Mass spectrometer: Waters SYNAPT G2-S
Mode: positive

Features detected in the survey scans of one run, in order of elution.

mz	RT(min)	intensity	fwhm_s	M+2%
86.011	3.93	8.2e1	2	-
161.006	3.94	2.9e2	8	-
143.954	3.94	1.5e2	4	-
138.957	3.94	1.2e2	14	-
187.122	3.94	1.1e2	9	-
131.076	3.94	1.0e2	3	-
98.979	3.94	1.0e2	5	-
92.960	3.94	9.9e1	4	-
179.058	3.94	8.1e1	6	-
140.960	3.94	2.6e2	9	-
207.982	3.94	1.7e2	7	-
192.945	3.94	1.7e2	10	-
105.027	3.94	1.6e2	7	-
174.143	3.94	1.2e2	10	-
155.969	3.94	9.9e1	2	-
122.054	3.96	1.4e2	15	-
170.090	3.96	1.1e2	8	-
102.005	3.96	2.6e2	6	-
312.326	3.96	1.9e2	9	-
142.959	3.96	1.9e2	6	-
110.001	3.96	1.4e2	4	-
120.005	3.96	1.2e2	6	-
138.979	3.96	9.1e1	4	-
137.957	3.97	4.0e2	2	-
281.101	3.97	1.2e2	8	-
232.072	3.97	6.9e1	7	-
145.028	3.98	1.3e2	5	-
101.957	3.98	1.3e2	5	-
181.924	3.98	1.0e2	7	-
158.967	3.98	9.9e1	9	-
104.002	3.99	4.2e2	5	-
78.977	3.99	1.4e2	10	-
166.954	3.99	1.0e2	4	-
130.000	3.99	9.9e1	6	-
174.122	3.99	9.9e1	5	-
191.936	4.00	3.8e2	4	-
241.880	4.00	1.2e2	6	-
136.914	4.00	1.1e2	9	-
172.971	4.00	1.1e2	5	-
95.966	4.00	2.2e2	8	-
209.977	4.00	1.7e2	5	-
184.881	4.00	1.3e2	4	-
250.903	4.00	1.0e2	5	-
138.958	4.03	2.3e2	5	-
94.958	4.03	1.4e2	5	-
172.128	4.03	1.3e2	7	-
92.959	4.03	1.2e2	12	-
194.948	4.03	1.2e2	7	-
112.948	4.03	1.1e2	6	-
284.296	4.03	8.8e1	6	-
86.011	4.03	7.9e1	4	-
201.885	4.03	7.8e1	5	-
151.917	4.03	2.1e2	7	-
214.917	4.03	1.6e2	1	-
190.929	4.03	1.6e2	6	-
233.098	4.03	1.1e2	4	-
92.992	4.03	8.9e1	6	-
219.057	4.03	7.9e1	6	-
159.111	4.03	7.8e1	5	-
124.948	4.03	7.8e1	7	-
86.947	4.03	7.2e1	6	-
114.958	4.04	2.7e2	4	-
177.944	4.04	1.3e2	8	-
156.071	4.04	1.1e2	4	-
127.973	4.05	2.8e2	19	-
191.938	4.05	2.2e2	1	-
284.235	4.05	1.8e2	5	-
197.123	4.05	1.6e2	9	-
161.091	4.05	1.5e2	9	-
183.091	4.05	1.1e2	4	-
133.920	4.05	8.8e1	8	-
222.126	4.05	7.0e1	5	-
171.144	4.06	2.2e2	10	-
268.906	4.06	1.6e2	4	-
126.980	4.06	1.4e2	4	-
195.997	4.06	1.1e2	6	-
192.154	4.07	4.4e2	3	-
218.926	4.07	8.8e1	3	-
139.979	4.08	2.6e2	3	-
170.091	4.08	1.1e2	3	-
192.157	4.09	3.0e2	3	-
114.961	4.09	1.4e2	4	-
150.909	4.09	1.3e2	3	-
230.887	4.10	3.8e2	3	-
131.076	4.10	1.3e2	2	-
199.145	4.10	1.2e2	5	-
116.968	4.10	1.0e2	4	-
93.966	4.10	8.9e1	8	-
214.912	4.11	3.5e2	4	-
156.038	4.11	2.4e2	3	-
391.268	4.11	8.0e1	3	-
312.324	4.11	5.7e1	3	-
192.941	4.11	2.2e2	3	-
142.958	4.11	1.8e2	4	-
246.860	4.11	1.8e2	5	-
187.121	4.11	1.3e2	9	-
99.962	4.11	1.3e2	7	-
235.165	4.11	7.7e1	2	-
91.046	4.11	6.8e1	5	-
111.085	4.12	1.3e2	5	-
183.958	4.12	6.9e1	3	-
179.059	4.12	6.3e1	3	-
141.979	4.13	1.5e2	4	-
229.136	4.13	1.1e2	5	-
109.962	4.13	1.0e2	5	-
413.268	4.13	9.9e1	3	-
116.970	4.14	2.3e2	3	-
156.956	4.14	1.4e2	14	-
143.955	4.14	1.2e2	4	-
96.964	4.14	9.1e1	4	-
178.116	4.14	9.0e1	4	-
139.957	4.14	1.6e2	11	-
177.122	4.14	1.5e2	3	-
172.128	4.14	1.5e2	6	-
250.951	4.14	1.4e2	2	-
296.905	4.14	1.2e2	6	-
272.882	4.14	1.1e2	3	-
112.962	4.15	1.5e2	4	-
139.982	4.16	3.6e2	3	-
209.976	4.16	1.4e2	3	-
150.908	4.16	1.2e2	4	-
168.949	4.16	8.8e1	4	-
219.932	4.16	7.5e1	5	-
429.246	4.17	1.5e2	4	-
120.004	4.17	1.5e2	11	-
170.091	4.17	2.4e2	9	-
163.034	4.17	1.4e2	6	-
140.954	4.17	1.3e2	2	-
131.075	4.17	1.2e2	3	-
126.980	4.17	1.2e2	7	-
194.001	4.17	1.1e2	3	-
174.120	4.17	9.9e1	2	-
195.908	4.18	3.4e2	1	-
140.995	4.18	2.4e2	3	-
195.997	4.18	1.4e2	3	-
135.984	4.18	8.9e1	3	-
183.108	4.19	2.6e2	5	-
209.923	4.19	2.3e2	6	-
140.961	4.19	2.2e2	5	-
122.053	4.19	1.6e2	2	-
199.177	4.19	1.5e2	15	-
197.123	4.19	2.7e2	5	-
138.965	4.19	1.5e2	1	-
199.146	4.19	1.2e2	6	-
261.908	4.19	8.8e1	4	-
118.080	4.20	1.8e2	3	-
116.968	4.20	1.6e2	3	-
135.073	4.20	1.4e2	2	-
312.327	4.20	1.4e2	6	-
202.891	4.20	9.9e1	9	-
192.156	4.20	3.9e2	3	-
127.973	4.20	2.9e2	5	-
272.878	4.20	2.1e2	4	-
184.987	4.20	1.8e2	3	-
131.944	4.20	9.5e1	5	-
90.970	4.20	7.9e1	4	-
174.143	4.20	1.4e2	10	-
136.915	4.20	1.2e2	3	-
152.974	4.20	1.2e2	13	-
92.993	4.20	1.1e2	6	-
166.952	4.20	9.7e1	6	-
156.036	4.21	3.1e2	5	-
104.001	4.21	2.8e2	8	-
138.958	4.21	1.4e2	3	-
182.128	4.21	9.6e1	5	-
86.011	4.25	1.1e2	7	-
140.989	4.25	1.0e2	6	-
91.047	4.25	9.7e1	6	-
135.037	4.25	8.8e1	7	-
190.929	4.25	2.2e2	4	-
112.949	4.25	1.3e2	2	-
140.062	4.25	1.1e2	8	-
144.986	4.25	6.5e1	5	-
161.006	4.26	3.0e2	2	-
181.928	4.26	1.6e2	6	-
181.105	4.26	9.4e1	7	-
199.173	4.26	7.9e1	4	-
214.912	4.27	2.6e2	4	-
407.237	4.27	1.2e2	5	-
195.117	4.28	1.9e2	5	-
116.968	4.28	1.4e2	3	-
122.053	4.28	9.9e1	4	-
131.075	4.28	1.1e2	4	-
140.997	4.28	9.9e1	11	-
100.950	4.30	3.2e2	4	-
149.017	4.30	2.8e2	6	-
131.923	4.30	2.6e2	7	-
78.977	4.30	1.4e2	8	-
258.883	4.30	1.1e2	9	-
137.958	4.31	3.6e2	1	-
111.963	4.31	1.7e2	3	-
94.959	4.31	1.7e2	4	-
135.074	4.31	1.2e2	3	-
429.247	4.31	2.9e2	2	-
171.143	4.31	2.2e2	13	-
161.091	4.31	1.9e2	2	-
189.934	4.31	1.5e2	4	-
184.986	4.32	1.2e2	2	-
112.965	4.32	1.1e2	2	-
136.917	4.33	1.7e2	3	-
109.962	4.33	1.1e2	5	-
193.926	4.33	9.6e1	4	-
172.129	4.34	1.8e2	11	-
181.103	4.34	1.4e2	3	-
383.262	4.34	1.2e2	4	-
192.141	4.34	1.1e2	6	-
246.860	4.34	1.1e2	9	-
391.267	4.34	9.6e1	4	-
156.039	4.35	2.3e2	5	-
178.117	4.35	1.6e2	3	-
114.999	4.35	1.1e2	3	-
174.076	4.35	8.6e1	4	-
197.125	4.36	2.4e2	4	-
174.143	4.36	1.7e2	2	-
158.971	4.36	1.1e2	4	-
198.935	4.36	9.3e1	4	-
173.044	4.36	4.8e1	4	-
176.980	4.36	1.5e2	4	-
168.949	4.36	1.2e2	4	-
130.000	4.36	1.1e2	6	-
120.003	4.36	9.8e1	4	-
182.186	4.36	8.2e1	3	-
219.051	4.37	2.5e2	4	-
413.269	4.37	2.1e2	9	-
98.979	4.37	1.1e2	3	-
177.123	4.37	1.0e2	3	-
233.096	4.37	8.1e1	3	-
105.025	4.37	6.0e1	5	-
302.079	4.38	1.6e2	3	-
177.943	4.38	1.4e2	1	-
161.008	4.39	2.8e2	6	-
195.118	4.39	1.6e2	5	-
186.895	4.39	8.1e1	8	-
140.062	4.39	8.0e1	2	-
281.098	4.39	1.4e2	8	-
99.961	4.40	2.5e2	2	-
190.929	4.40	2.5e2	7	-
131.944	4.40	1.6e2	6	-
142.954	4.40	1.5e2	4	-
367.266	4.40	1.4e2	4	-
126.980	4.40	1.3e2	10	-
133.060	4.40	7.1e1	3	-
229.139	4.41	2.0e2	7	-
131.079	4.41	7.6e1	2	-
301.077	4.41	3.3e2	16	-
136.915	4.41	2.0e2	5	-
209.978	4.41	1.3e2	4	-
130.001	4.41	1.1e2	5	-
220.933	4.41	1.1e2	7	-
133.921	4.41	7.4e1	6	-
139.957	4.41	6.0e1	6	-
104.001	4.42	3.1e2	4	-
154.986	4.42	1.5e2	5	-
317.050	4.42	1.2e2	4	-
284.295	4.42	1.1e2	5	-
170.977	4.42	8.6e1	5	-
124.949	4.42	8.5e1	4	-
179.985	4.42	7.3e1	5	-
156.036	4.45	3.3e2	13	-
139.981	4.45	2.9e2	11	-
154.976	4.45	1.4e2	4	-
157.998	4.45	1.2e2	4	-
170.092	4.45	9.7e1	6	-
118.080	4.45	9.1e1	4	-
176.977	4.45	7.3e1	4	-
268.909	4.46	3.7e2	6	-
182.956	4.46	2.3e2	6	-
181.928	4.46	2.1e2	4	-
172.972	4.46	1.6e2	5	-
199.174	4.47	1.5e2	3	-
209.924	4.47	2.3e2	8	-
114.963	4.47	2.1e2	13	-
166.954	4.47	1.9e2	13	-
168.952	4.47	9.5e1	7	-
98.961	4.47	9.3e1	2	-
156.956	4.47	7.7e1	5	-
250.906	4.47	7.5e1	4	-
126.965	4.48	2.2e2	12	-
111.085	4.48	1.7e2	3	-
177.941	4.48	1.5e2	2	-
70.935	4.48	1.1e2	5	-
172.128	4.49	2.9e2	1	-
86.011	4.49	1.8e2	3	-
193.925	4.49	1.5e2	12	-
201.882	4.49	1.0e2	7	-
130.960	4.50	1.8e2	5	-
118.080	4.50	1.7e2	6	-
100.925	4.50	1.6e2	11	-
154.978	4.50	1.5e2	2	-
105.026	4.50	9.3e1	6	-
246.860	4.50	1.6e2	6	-
115.000	4.50	1.4e2	3	-
144.984	4.50	1.4e2	2	-
219.895	4.50	7.9e1	5	-
241.102	4.51	1.4e2	2	-
131.923	4.52	2.2e2	4	-
154.975	4.52	1.4e2	6	-
120.004	4.52	1.1e2	8	-
162.932	4.52	1.0e2	2	-
192.934	4.53	2.3e2	4	-
312.327	4.53	1.6e2	4	-
138.966	4.53	1.5e2	12	-
284.297	4.53	1.2e2	6	-
122.088	4.53	9.8e1	5	-
141.978	4.54	2.1e2	9	-
171.144	4.55	3.6e2	11	-
192.943	4.55	2.4e2	3	-
122.053	4.55	1.7e2	4	-
116.971	4.55	1.5e2	3	-
174.144	4.55	1.4e2	3	-
110.002	4.55	7.8e1	11	-
133.058	4.55	1.3e2	4	-
214.138	4.56	1.9e2	6	-
223.903	4.56	1.4e2	6	-
195.997	4.56	1.4e2	7	-
105.027	4.56	1.4e2	3	-
213.886	4.56	9.1e1	5	-
200.143	4.56	2.7e2	2	-
181.104	4.56	1.3e2	6	-
103.948	4.56	1.2e2	12	-
161.088	4.56	7.7e1	2	-
194.936	4.56	6.7e1	4	-
125.979	4.57	3.6e2	7	-
114.958	4.57	2.0e2	6	-
136.925	4.57	1.9e2	9	-
429.247	4.57	1.0e2	4	-
279.862	4.57	8.4e1	4	-
170.091	4.58	2.1e2	4	-
195.116	4.58	1.2e2	14	-
367.264	4.58	1.1e2	6	-
109.963	4.58	9.4e1	8	-
125.982	4.58	8.8e1	6	-
236.934	4.58	8.2e1	11	-
177.122	4.59	2.4e2	4	-
218.925	4.59	1.8e2	4	-
143.953	4.59	1.4e2	3	-
140.997	4.59	1.3e2	8	-
135.074	4.59	7.5e1	6	-
137.958	4.59	3.3e2	7	-
200.140	4.59	2.7e2	5	-
190.929	4.59	1.5e2	2	-
179.058	4.59	1.1e2	6	-
157.997	4.59	1.1e2	9	-
96.964	4.59	6.4e1	5	-
142.959	4.60	1.8e2	6	-
187.123	4.60	1.5e2	6	-
170.972	4.61	3.3e2	10	-
197.125	4.61	1.7e2	8	-
312.326	4.61	1.3e2	6	-
210.109	4.61	8.7e1	6	-
172.971	4.62	9.9e1	14	-
189.941	4.62	6.0e1	5	-
192.938	4.63	1.3e2	7	-
201.882	4.63	1.1e2	9	-
429.252	4.63	1.0e2	5	-
105.026	4.66	1.6e2	4	-
122.088	4.66	1.5e2	6	-
141.929	4.66	1.1e2	9	-
112.949	4.67	2.1e2	4	-
284.237	4.67	1.5e2	13	-
130.058	4.67	1.4e2	8	-
241.882	4.67	1.1e2	4	-
190.927	4.67	2.7e2	7	-
195.908	4.69	3.4e2	4	-
174.143	4.69	1.3e2	2	-
161.092	4.69	1.3e2	7	-
229.138	4.69	1.2e2	9	-
222.956	4.69	1.1e2	3	-
130.002	4.69	1.0e2	8	-
184.989	4.70	2.6e2	2	-
209.924	4.70	2.1e2	5	-
161.009	4.70	1.7e2	3	-
142.962	4.70	1.2e2	2	-
138.985	4.70	9.7e1	7	-
233.071	4.70	6.6e1	6	-
111.084	4.70	1.8e2	8	-
125.101	4.70	1.6e2	2	-
279.866	4.70	1.3e2	8	-
383.265	4.70	8.2e1	2	-
145.029	4.71	1.5e2	16	-
192.142	4.71	7.8e1	3	-
135.987	4.72	8.3e1	3	-
127.974	4.73	1.8e2	3	-
247.892	4.73	1.0e2	3	-
150.084	4.73	8.9e1	4	-
184.881	4.73	7.8e1	3	-
280.870	4.73	1.6e2	3	-
86.011	4.73	1.0e2	4	-
112.960	4.73	1.0e2	8	-
131.924	4.74	2.1e2	3	-
89.933	4.74	1.6e2	4	-
124.950	4.74	1.4e2	13	-
78.977	4.74	1.1e2	4	-
181.103	4.74	1.0e2	5	-
182.956	4.75	2.0e2	5	-
99.962	4.75	1.6e2	4	-
246.861	4.75	1.4e2	5	-
130.961	4.75	1.2e2	3	-
92.959	4.75	1.2e2	6	-
140.061	4.75	1.1e2	3	-
